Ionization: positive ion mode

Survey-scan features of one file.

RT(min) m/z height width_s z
0.06 236.999 5.0e3 2 -
0.11 236.999 4.8e3 3 -
0.11 167.551 4.3e3 2 -
0.11 279.096 8.1e3 5 -
0.12 126.991 4.5e3 8 -
0.12 301.074 3.7e3 10 -
0.12 126.995 4.0e3 3 -
0.14 255.945 9.3e3 6 -
0.14 144.998 4.0e3 4 -
0.15 231.907 6.1e3 10 -
0.16 145.003 4.4e3 3 -
0.17 255.942 9.7e3 2 -
0.19 271.916 3.9e3 12 -
0.21 257.979 7.2e3 8 -
0.21 241.979 3.8e3 6 -
0.23 236.999 4.8e3 3 -
0.23 272.936 5.6e3 10 -
0.24 144.999 4.2e3 4 -
0.25 272.933 6.8e3 4 -
0.25 218.974 4.6e3 14 -
0.25 255.006 4.3e3 3 -
0.25 255.945 9.9e3 6 -
0.25 220.023 6.9e3 4 -
0.26 297.117 1.4e4 1 -
0.26 129.978 4.3e3 4 -
0.26 295.120 2.3e4 2 -
0.26 322.140 4.2e3 2 -
0.27 293.119 1.2e4 3 1
0.27 203.480 3.7e3 2 -
0.27 185.023 6.3e3 2 -
0.27 85.087 3.6e3 2 -
0.28 195.960 4.6e3 4 -
0.30 305.151 1.9e4 1 -
0.30 307.145 7.5e3 2 -
0.30 204.046 4.3e3 1 -
0.30 187.056 2.8e4 2 1
0.30 145.007 7.5e3 2 -
0.30 275.984 6.4e3 2 -
0.30 186.632 5.7e3 2 -
0.30 177.570 4.0e3 2 -
0.31 301.038 3.1e4 1 1
0.31 182.962 2.5e4 1 -
0.31 216.950 2.3e4 2 -
0.31 169.045 2.2e4 2 -
0.31 146.028 1.9e4 2 -
0.31 200.972 1.8e4 2 -
0.31 245.234 1.3e4 3 -
0.31 323.093 1.3e4 2 1
0.31 178.121 1.1e4 2 2
0.31 195.993 1.1e4 1 -
0.31 341.103 9.2e3 2 -
0.31 168.565 9.0e3 2 -
0.31 159.560 7.1e3 2 -
0.31 183.962 6.6e3 1 -
0.31 73.531 6.5e3 2 -
0.31 83.013 6.4e3 2 -
0.31 230.889 5.7e3 14 -
0.31 201.973 5.0e3 1 -
0.31 372.259 5.8e3 1 -
0.31 328.898 4.5e3 2 -
0.31 398.914 4.3e3 1 -
0.32 299.041 2.7e4 1 -
0.32 262.140 3.8e3 2 -
0.32 321.034 2.1e4 1 -
0.32 337.007 1.6e4 1 -
0.32 390.024 7.5e3 1 -
0.33 420.972 3.1e4 1 -
0.33 546.994 2.5e4 1 -
0.33 459.103 2.5e4 1 -
0.33 336.845 2.0e4 1 -
0.33 427.154 1.8e4 1 -
0.33 440.871 1.7e4 1 -
0.33 472.987 1.4e4 1 -
0.33 456.847 1.4e4 1 -
0.33 630.956 1.2e4 1 -
0.33 646.929 1.2e4 2 -
0.33 189.159 1.1e4 1 -
0.33 322.866 1.1e4 1 -
0.33 436.946 9.2e3 1 -
0.33 178.058 9.1e3 2 -
0.33 424.898 8.6e3 1 -
0.33 472.819 7.4e3 1 -
0.33 614.983 6.8e3 2 -
0.33 188.175 5.0e3 2 -
0.33 496.979 4.3e3 1 -
0.33 446.892 3.0e4 1 -
0.33 562.801 2.9e4 1 -
0.33 378.903 2.8e4 1 -
0.33 614.816 2.7e4 1 -
0.33 510.952 2.7e4 1 -
0.33 530.854 2.6e4 1 -
0.33 594.917 2.4e4 1 -
0.33 342.862 2.3e4 1 -
0.33 200.040 2.2e4 1 -
0.33 226.952 2.0e4 1 -
0.33 480.840 1.9e4 1 -
0.33 598.843 1.9e4 1 -
0.33 291.013 1.8e4 1 -
0.33 326.888 1.8e4 1 -
0.33 371.034 1.7e4 2 -
